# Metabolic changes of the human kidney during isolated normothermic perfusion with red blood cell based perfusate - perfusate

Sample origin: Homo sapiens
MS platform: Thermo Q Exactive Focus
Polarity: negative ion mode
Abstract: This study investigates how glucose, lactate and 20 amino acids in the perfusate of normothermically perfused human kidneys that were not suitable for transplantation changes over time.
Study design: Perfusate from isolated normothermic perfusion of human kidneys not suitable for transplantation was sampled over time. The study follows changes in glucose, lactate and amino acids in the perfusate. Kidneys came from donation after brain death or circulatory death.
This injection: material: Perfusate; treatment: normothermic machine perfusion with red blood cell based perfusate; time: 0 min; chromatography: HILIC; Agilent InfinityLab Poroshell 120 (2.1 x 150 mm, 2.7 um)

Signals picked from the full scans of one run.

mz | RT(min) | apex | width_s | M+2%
119.070 | 15.56 | 4.5e4 | 11 | -
119.000 | 15.57 | 5.5e4 | 8 | -
101.024 | 15.61 | 1.3e5 | 394 | -
130.060 | 15.61 | 3.0e4 | 2 | -
125.900 | 15.61 | 3.7e4 | 9 | -
130.060 | 15.64 | 3.3e4 | 2 | -
196.903 | 15.65 | 4.3e4 | 7 | -
140.986 | 15.66 | 8.2e4 | 54 | -
130.060 | 15.67 | 3.2e4 | 2 | -
78.958 | 15.68 | 1.9e5 | 15 | -
156.894 | 15.70 | 3.2e4 | 26 | -
130.060 | 15.70 | 3.3e4 | 5 | -
168.988 | 15.71 | 3.2e4 | 5 | -
125.900 | 15.73 | 3.5e4 | 8 | -
196.903 | 15.74 | 4.9e4 | 6 | -
174.899 | 15.77 | 5.2e4 | 15 | -
125.900 | 15.77 | 3.1e4 | 3 | -
130.060 | 15.78 | 3.1e4 | 2 | -
174.907 | 15.79 | 3.7e4 | 9 | -
228.009 | 15.79 | 2.9e4 | 4 | -
175.005 | 15.80 | 3.3e4 | 6 | -
78.958 | 15.82 | 1.8e5 | 3 | -
272.882 | 15.83 | 3.5e4 | 5 | -
125.900 | 15.83 | 3.0e4 | 5 | -
119.001 | 15.84 | 3.5e4 | 8 | -
393.877 | 15.84 | 2.9e4 | 10 | -
125.900 | 15.87 | 3.8e4 | 3 | -
76.970 | 15.87 | 6.5e4 | 11 | -
78.959 | 15.89 | 1.1e5 | 2 | -
96.977 | 15.90 | 8.0e4 | 14 | -
115.007 | 15.90 | 2.1e5 | 50 | -
196.914 | 15.90 | 5.1e4 | 8 | -
228.008 | 15.92 | 3.3e4 | 6 | -
78.958 | 15.93 | 1.8e5 | 12 | -
174.895 | 15.95 | 1.7e5 | 28 | -
119.000 | 15.95 | 5.7e4 | 23 | -
124.040 | 15.95 | 5.3e4 | 219 | -
131.082 | 15.96 | 9.7e4 | 34 | -
174.899 | 15.97 | 4.1e4 | 9 | -
125.900 | 15.97 | 4.0e4 | 23 | -
156.894 | 15.98 | 3.2e4 | 15 | -
119.070 | 15.98 | 5.7e4 | 17 | -
140.120 | 15.98 | 5.5e4 | 22 | -
183.130 | 15.99 | 1.7e5 | 23 | -
175.019 | 15.99 | 1.7e5 | 10 | -
175.006 | 15.99 | 3.2e4 | 7 | -
174.907 | 15.99 | 3.1e4 | 10 | -
187.051 | 16.01 | 3.0e4 | 21 | -
185.140 | 16.02 | 8.5e4 | 21 | -
78.958 | 16.02 | 1.8e5 | 6 | -
119.070 | 16.07 | 5.3e4 | 9 | -
173.104 | 16.07 | 5.0e4 | 20 | -
78.958 | 16.08 | 1.8e5 | 7 | -
162.982 | 16.15 | 8.4e4 | 616 | -
78.958 | 16.16 | 1.7e5 | 8 | -
79.956 | 16.18 | 3.2e4 | 13 | -
78.958 | 16.21 | 1.5e5 | 2 | -
125.900 | 16.22 | 3.1e4 | 8 | -
80.975 | 16.23 | 1.1e5 | 181 | -
130.060 | 16.23 | 3.5e4 | 27 | -
156.895 | 16.25 | 3.0e4 | 14 | -
78.958 | 16.27 | 1.7e5 | 13 | -
174.893 | 16.27 | 1.4e5 | 5 | -
133.014 | 16.29 | 9.1e4 | 166 | -
122.025 | 16.31 | 3.4e4 | 101 | -
117.056 | 16.33 | 3.9e4 | 227 | -
76.970 | 16.35 | 6.0e4 | 3 | -
78.958 | 16.35 | 1.6e5 | 5 | -
125.900 | 16.35 | 4.0e4 | 5 | -
202.062 | 16.37 | 3.0e4 | 111 | -
125.900 | 16.38 | 2.9e4 | 4 | -
174.899 | 16.39 | 4.5e4 | 19 | -
130.060 | 16.39 | 3.9e4 | 20 | -
78.958 | 16.39 | 1.7e5 | 6 | -
207.139 | 16.39 | 3.0e4 | 17 | -
76.970 | 16.40 | 6.6e4 | 9 | -
174.907 | 16.41 | 3.3e4 | 21 | -
175.005 | 16.41 | 3.0e4 | 36 | -
103.040 | 16.42 | 1.3e5 | 356 | -
125.900 | 16.42 | 3.5e4 | 6 | -
78.958 | 16.47 | 1.6e5 | 7 | -
119.070 | 16.47 | 5.3e4 | 14 | -
156.895 | 16.49 | 3.5e4 | 7 | -
175.018 | 16.51 | 1.6e5 | 9 | -
136.991 | 16.51 | 6.7e4 | 91 | -
125.900 | 16.51 | 3.3e4 | 4 | -
174.899 | 16.52 | 5.0e4 | 5 | -
76.970 | 16.54 | 7.0e4 | 2 | -
78.958 | 16.56 | 1.6e5 | 2 | -
174.893 | 16.56 | 1.3e5 | 9 | -
118.999 | 16.56 | 5.2e4 | 14 | -
78.958 | 16.57 | 1.5e5 | 4 | -
175.019 | 16.60 | 1.4e5 | 5 | -
76.970 | 16.60 | 6.6e4 | 6 | -
174.899 | 16.65 | 4.9e4 | 6 | -
125.900 | 16.70 | 3.0e4 | 6 | -
78.958 | 16.71 | 1.5e5 | 10 | -
174.893 | 16.72 | 1.3e5 | 3 | -
76.970 | 16.72 | 5.9e4 | 1 | -
218.852 | 16.75 | 3.1e4 | 32 | -
174.899 | 16.77 | 4.0e4 | 5 | -
76.970 | 16.77 | 6.5e4 | 6 | -
175.017 | 16.78 | 1.4e5 | 8 | -
125.900 | 16.78 | 3.0e4 | 9 | -
78.958 | 16.80 | 1.7e5 | 21 | -
295.831 | 16.80 | 4.1e4 | 25 | -
188.059 | 16.81 | 3.6e4 | 45 | -
214.859 | 16.83 | 5.0e4 | 46 | -
76.970 | 16.84 | 7.1e4 | 2 | -
130.060 | 16.84 | 3.4e4 | 18 | -
118.927 | 16.85 | 3.3e4 | 66 | -
174.892 | 16.86 | 1.1e5 | 3 | -
174.899 | 16.86 | 4.0e4 | 4 | -
125.900 | 16.86 | 3.2e4 | 4 | -
156.894 | 16.87 | 3.0e4 | 14 | -
175.017 | 16.88 | 1.4e5 | 6 | -
175.005 | 16.89 | 3.0e4 | 44 | -
174.893 | 16.91 | 1.3e5 | 3 | -
118.999 | 16.91 | 4.7e4 | 3 | -
119.070 | 16.94 | 4.8e4 | 13 | -
130.060 | 16.94 | 3.2e4 | 3 | -
374.865 | 16.95 | 3.2e4 | 38 | -
76.970 | 16.96 | 6.3e4 | 3 | -
174.893 | 16.98 | 1.1e5 | 3 | -
174.899 | 16.98 | 3.9e4 | 19 | -
115.007 | 17.07 | 1.9e5 | 87 | -
78.959 | 17.07 | 1.5e5 | 19 | -
174.893 | 17.07 | 1.2e5 | 1 | -
118.999 | 17.07 | 4.9e4 | 7 | -
125.900 | 17.08 | 3.2e4 | 10 | -
119.069 | 17.08 | 6.0e4 | 9 | -
130.060 | 17.08 | 3.9e4 | 20 | -
228.009 | 17.10 | 3.6e4 | 5 | -
174.907 | 17.10 | 2.9e4 | 27 | -
78.958 | 17.10 | 1.5e5 | 5 | -
76.970 | 17.11 | 6.5e4 | 2 | -
138.019 | 17.14 | 6.4e4 | 390 | -
78.958 | 17.15 | 1.4e5 | 5 | -
175.017 | 17.16 | 1.5e5 | 13 | -
119.070 | 17.16 | 5.4e4 | 4 | -
174.893 | 17.17 | 1.3e5 | 3 | -
96.969 | 17.18 | 2.6e5 | 330 | -
218.852 | 17.19 | 3.4e4 | 5 | -
217.853 | 17.20 | 1.3e5 | 4 | -
295.831 | 17.20 | 5.1e4 | 4 | -
214.859 | 17.20 | 6.4e4 | 4 | -
175.019 | 17.24 | 1.4e5 | 12 | -
78.959 | 17.24 | 9.0e4 | 2 | -
125.900 | 17.26 | 3.0e4 | 12 | -
76.970 | 17.30 | 6.9e4 | 21 | -
360.958 | 17.31 | 8.3e4 | 208 | -
174.892 | 17.34 | 1.0e5 | 5 | -
174.899 | 17.34 | 3.5e4 | 3 | -
294.831 | 17.35 | 2.7e5 | 8 | 8
217.853 | 17.35 | 2.4e5 | 5 | -
218.852 | 17.35 | 5.8e4 | 4 | -
78.958 | 17.36 | 1.5e5 | 14 | -
214.859 | 17.36 | 1.1e5 | 8 | -
276.886 | 17.36 | 8.1e4 | 72 | -
130.060 | 17.38 | 3.2e4 | 9 | -
174.899 | 17.41 | 5.4e4 | 4 | -
156.894 | 17.43 | 2.8e4 | 3 | -
175.019 | 17.43 | 1.3e5 | 4 | -
174.892 | 17.44 | 1.1e5 | 2 | -
175.020 | 17.46 | 1.1e5 | 2 | -
119.070 | 17.46 | 4.8e4 | 9 | -
125.900 | 17.47 | 3.2e4 | 4 | -
174.893 | 17.48 | 1.2e5 | 2 | -
228.009 | 17.49 | 3.2e4 | 30 | -
76.970 | 17.50 | 5.6e4 | 1 | -
125.900 | 17.50 | 3.3e4 | 8 | -
78.959 | 17.51 | 1.4e5 | 10 | -
174.907 | 17.51 | 3.3e4 | 2 | -
130.060 | 17.51 | 3.2e4 | 3 | -
174.893 | 17.52 | 1.2e5 | 3 | -
78.958 | 17.52 | 1.5e5 | 15 | -
175.020 | 17.54 | 1.3e5 | 3 | -
174.899 | 17.54 | 3.8e4 | 25 | -
119.001 | 17.57 | 5.4e4 | 10 | -
85.029 | 17.58 | 5.3e4 | 198 | -
256.871 | 17.58 | 8.8e4 | 329 | -
175.020 | 17.59 | 1.1e5 | 2 | -
76.970 | 17.59 | 6.7e4 | 6 | -
385.006 | 17.59 | 4.2e4 | 12 | -
120.035 | 17.60 | 1.5e5 | 432 | -
119.070 | 17.60 | 5.4e4 | 6 | -
130.060 | 17.61 | 3.6e4 | 9 | -
175.006 | 17.61 | 2.9e4 | 22 | -
174.893 | 17.62 | 1.0e5 | 3 | -
175.019 | 17.64 | 1.2e5 | 3 | -
148.973 | 17.64 | 4.2e4 | 235 | -
125.900 | 17.67 | 4.2e4 | 7 | -
175.018 | 17.69 | 1.4e5 | 5 | -
119.069 | 17.69 | 5.8e4 | 7 | -
174.893 | 17.72 | 1.3e5 | 6 | -
76.970 | 17.72 | 6.4e4 | 7 | -
118.999 | 17.72 | 5.2e4 | 7 | -
130.060 | 17.72 | 3.4e4 | 3 | -
151.061 | 17.73 | 4.9e4 | 220 | -
78.958 | 17.76 | 1.5e5 | 5 | -
175.020 | 17.76 | 1.1e5 | 4 | -
76.970 | 17.76 | 5.9e4 | 4 | -
119.070 | 17.76 | 4.9e4 | 8 | -
159.077 | 17.78 | 2.9e4 | 3 | -
130.060 | 17.79 | 3.0e4 | 4 | -
118.999 | 17.81 | 4.8e4 | 4 | -
125.900 | 17.82 | 3.3e4 | 6 | -
174.894 | 17.83 | 1.4e5 | 14 | -
76.970 | 17.83 | 6.9e4 | 5 | -
119.000 | 17.83 | 5.5e4 | 8 | -
130.060 | 17.83 | 3.1e4 | 3 | -
185.118 | 17.84 | 2.9e4 | 70 | -
130.060 | 17.87 | 3.0e4 | 2 | -
78.958 | 17.87 | 1.4e5 | 9 | -
173.072 | 17.88 | 6.3e4 | 404 | -
119.001 | 17.88 | 5.1e4 | 3 | -
122.025 | 17.89 | 3.2e4 | 7 | -
131.071 | 17.90 | 3.7e4 | 289 | -
180.900 | 17.93 | 2.3e5 | 18 | -
158.939 | 17.93 | 2.3e5 | 3 | -
218.852 | 17.93 | 1.7e5 | 2 | -
276.879 | 17.93 | 1.2e5 | 237 | -
196.895 | 17.93 | 1.1e5 | 263 | -
292.836 | 17.93 | 7.3e4 | 2 | -
387.997 | 17.93 | 6.9e4 | 3 | -
266.908 | 17.93 | 4.0e4 | 3 | -
215.859 | 17.93 | 3.5e4 | 1 | -
174.907 | 17.93 | 3.2e4 | 17 | -
130.060 | 17.93 | 3.5e4 | 4 | -
119.001 | 17.94 | 5.2e4 | 2 | -
236.971 | 17.94 | 4.7e4 | 30 | -
76.970 | 17.96 | 6.6e4 | 6 | -
125.900 | 17.96 | 2.8e4 | 14 | -
174.897 | 17.97 | 8.7e4 | 6 | -
168.988 | 17.99 | 2.9e4 | 5 | -
105.019 | 17.99 | 1.6e5 | 235 | -
175.021 | 18.03 | 6.7e4 | 3 | -
130.060 | 18.04 | 4.5e4 | 19 | -
78.958 | 18.05 | 1.5e5 | 4 | -
76.970 | 18.05 | 6.1e4 | 4 | -
119.069 | 18.05 | 5.6e4 | 4 | -
92.034 | 18.06 | 2.7e5 | 200 | -
174.896 | 18.06 | 1.2e5 | 5 | -
76.970 | 18.09 | 6.7e4 | 4 | -
228.004 | 18.09 | 1.1e5 | 315 | -
175.020 | 18.09 | 9.9e4 | 3 | -
119.070 | 18.09 | 4.5e4 | 2 | -
119.001 | 18.09 | 4.2e4 | 5 | -
174.899 | 18.12 | 4.0e4 | 8 | -
434.832 | 18.12 | 3.2e4 | 15 | -
76.970 | 18.15 | 6.7e4 | 3 | -
95.980 | 18.16 | 1.7e5 | 281 | -
136.991 | 18.16 | 7.0e4 | 66 | -
342.947 | 18.16 | 4.5e4 | 130 | -
175.017 | 18.17 | 1.3e5 | 7 | -
122.025 | 18.20 | 3.3e4 | 9 | -
174.895 | 18.22 | 1.2e5 | 3 | -
171.102 | 18.22 | 1.5e5 | 600 | -
119.001 | 18.22 | 5.6e4 | 4 | -
79.956 | 18.23 | 3.5e4 | 5 | -
175.019 | 18.24 | 1.1e5 | 4 | -
119.070 | 18.24 | 5.2e4 | 5 | -
78.958 | 18.26 | 1.4e5 | 17 | -
174.893 | 18.26 | 1.1e5 | 5 | -
76.970 | 18.26 | 7.4e4 | 7 | -
140.986 | 18.29 | 9.8e4 | 153 | -
125.900 | 18.29 | 3.1e4 | 8 | -
184.994 | 18.30 | 1.1e5 | 359 | -
245.015 | 18.31 | 1.1e5 | 294 | -
175.018 | 18.31 | 1.2e5 | 10 | -
130.060 | 18.31 | 3.6e4 | 33 | -
174.899 | 18.33 | 3.7e4 | 26 | -
122.025 | 18.33 | 3.6e4 | 20 | -
229.001 | 18.35 | 8.0e4 | 274 | -
174.893 | 18.37 | 9.3e4 | 3 | -
76.970 | 18.37 | 6.6e4 | 3 | -
79.956 | 18.37 | 2.9e4 | 8 | -
125.900 | 18.39 | 3.3e4 | 5 | -
175.020 | 18.41 | 8.5e4 | 4 | -
76.970 | 18.41 | 7.4e4 | 2 | -
174.893 | 18.44 | 7.8e4 | 5 | -
98.972 | 18.45 | 2.9e4 | 19 | -
78.958 | 18.45 | 1.1e5 | 7 | -
349.098 | 18.46 | 8.9e4 | 345 | -
78.959 | 18.47 | 1.1e5 | 12 | -
118.999 | 18.47 | 4.4e4 | 5 | -
125.900 | 18.47 | 3.2e4 | 11 | -
76.970 | 18.50 | 8.0e4 | 9 | -
157.005 | 18.51 | 1.1e5 | 469 | -
412.826 | 18.51 | 4.7e4 | 56 | -
119.000 | 18.52 | 5.3e4 | 5 | -
334.848 | 18.53 | 2.8e5 | 103 | -
174.895 | 18.53 | 9.4e4 | 4 | -
272.888 | 18.53 | 8.5e4 | 2 | -
114.936 | 18.53 | 4.3e4 | 85 | -
119.070 | 18.57 | 5.0e4 | 3 | -
749.125 | 18.59 | 3.3e4 | 41 | -
174.895 | 18.60 | 8.6e4 | 4 | -
368.944 | 18.61 | 6.7e4 | 66 | -
95.980 | 18.62 | 1.8e5 | 19 | -
175.017 | 18.62 | 9.0e4 | 14 | -
156.005 | 18.64 | 1.9e5 | 509 | -
136.991 | 18.64 | 7.1e4 | 160 | -
79.956 | 18.64 | 2.9e4 | 6 | -
306.926 | 18.65 | 3.2e4 | 43 | -
125.900 | 18.65 | 3.1e4 | 6 | -
140.986 | 18.67 | 1.2e5 | 28 | -
228.009 | 18.67 | 3.0e4 | 12 | -
372.970 | 18.69 | 5.4e4 | 52 | -
76.970 | 18.70 | 7.5e4 | 9 | -
156.012 | 18.72 | 6.4e4 | 363 | -
191.056 | 18.72 | 3.1e4 | 54 | -
372.867 | 18.73 | 3.6e4 | 36 | -
161.072 | 18.74 | 3.2e4 | 294 | -
125.900 | 18.75 | 3.2e4 | 6 | -
324.937 | 18.75 | 5.8e4 | 62 | -
76.970 | 18.77 | 7.7e4 | 4 | -
188.059 | 18.77 | 4.2e4 | 81 | -
430.836 | 18.78 | 7.4e4 | 43 | -
353.859 | 18.78 | 6.3e4 | 52 | -
293.997 | 18.78 | 5.0e4 | 45 | -
314.897 | 18.78 | 3.1e4 | 48 | -
408.888 | 18.78 | 9.3e4 | 47 | -
125.900 | 18.81 | 3.3e4 | 4 | -
428.911 | 18.81 | 3.2e4 | 35 | -
76.970 | 18.82 | 7.8e4 | 2 | -
92.034 | 18.83 | 2.1e5 | 11 | -
254.931 | 18.83 | 7.1e4 | 46 | -
235.922 | 18.84 | 1.0e5 | 53 | -
76.970 | 18.84 | 8.2e4 | 1 | -
467.047 | 18.84 | 3.8e4 | 37 | -
298.895 | 18.84 | 3.5e4 | 46 | -
125.900 | 18.84 | 3.5e4 | 3 | -
79.956 | 18.85 | 3.3e4 | 3 | -
202.035 | 18.86 | 3.8e4 | 86 | -
331.910 | 18.86 | 6.8e4 | 53 | -
348.103 | 18.87 | 1.4e5 | 457 | -
236.920 | 18.87 | 7.6e4 | 50 | -
158.952 | 18.88 | 3.1e4 | 8 | -
76.970 | 18.89 | 8.5e4 | 6 | -
294.993 | 18.91 | 1.8e5 | 65 | -
174.893 | 18.91 | 5.9e4 | 8 | -
168.980 | 18.92 | 1.5e5 | 381 | -
125.900 | 18.92 | 3.7e4 | 7 | -
294.890 | 18.92 | 1.2e5 | 62 | -
390.877 | 18.92 | 5.0e4 | 45 | -
158.952 | 18.92 | 3.7e4 | 3 | -
356.907 | 18.92 | 3.6e4 | 58 | -
258.877 | 18.92 | 2.8e4 | 51 | -
313.900 | 18.93 | 3.9e4 | 37 | -
79.956 | 18.93 | 3.3e4 | 3 | -
343.994 | 18.94 | 1.5e5 | 53 | -
167.987 | 18.94 | 5.3e4 | 273 | -
130.060 | 18.95 | 3.6e4 | 15 | -
96.960 | 18.95 | 8.3e4 | 52 | -
140.986 | 18.96 | 9.9e4 | 14 | -
253.933 | 18.96 | 8.7e4 | 53 | -
111.000 | 18.96 | 5.5e4 | 342 | -
163.024 | 18.97 | 3.5e4 | 56 | -
167.983 | 18.98 | 2.2e5 | 370 | -
125.900 | 18.98 | 4.3e4 | 11 | -
265.147 | 18.99 | 8.0e4 | 75 | -
187.097 | 18.99 | 3.0e4 | 32 | -
79.956 | 18.99 | 2.9e4 | 5 | -
174.899 | 19.00 | 4.5e4 | 17 | -
76.970 | 19.00 | 9.1e4 | 3 | -
119.000 | 19.02 | 5.2e4 | 12 | -
424.077 | 19.02 | 4.2e4 | 127 | -
254.938 | 19.02 | 3.7e4 | 53 | -
92.034 | 19.03 | 1.9e5 | 60 | -
332.084 | 19.03 | 1.7e5 | 394 | -
350.861 | 19.03 | 4.1e4 | 57 | -
76.970 | 19.05 | 8.9e4 | 2 | -
119.070 | 19.05 | 5.3e4 | 3 | -
391.008 | 19.07 | 3.1e4 | 49 | -
197.903 | 19.07 | 5.1e4 | 68 | -
388.893 | 19.07 | 5.0e4 | 54 | -
139.007 | 19.07 | 4.0e4 | 50 | -
190.035 | 19.08 | 3.3e4 | 63 | -
76.970 | 19.09 | 9.7e4 | 5 | -
110.975 | 19.09 | 3.2e4 | 67 | -
140.986 | 19.10 | 9.0e4 | 30 | -
119.001 | 19.10 | 4.8e4 | 4 | -
125.900 | 19.10 | 3.6e4 | 7 | -
79.956 | 19.10 | 3.3e4 | 5 | -
288.949 | 19.11 | 3.2e4 | 27 | -
285.919 | 19.12 | 8.7e4 | 73 | -
288.082 | 19.13 | 9.3e4 | 21 | -
175.018 | 19.13 | 4.1e4 | 10 | -
125.900 | 19.14 | 3.6e4 | 3 | -
76.970 | 19.16 | 9.8e4 | 3 | -
196.910 | 19.16 | 1.2e5 | 86 | -
125.900 | 19.17 | 3.3e4 | 6 | -
176.895 | 19.17 | 2.9e4 | 20 | -
119.069 | 19.18 | 5.4e4 | 16 | -
76.970 | 19.21 | 1.0e5 | 4 | -
174.899 | 19.22 | 5.1e4 | 61 | -
79.956 | 19.22 | 2.9e4 | 2 | -
112.955 | 19.24 | 4.2e4 | 71 | -
158.952 | 19.25 | 6.8e4 | 50 | -
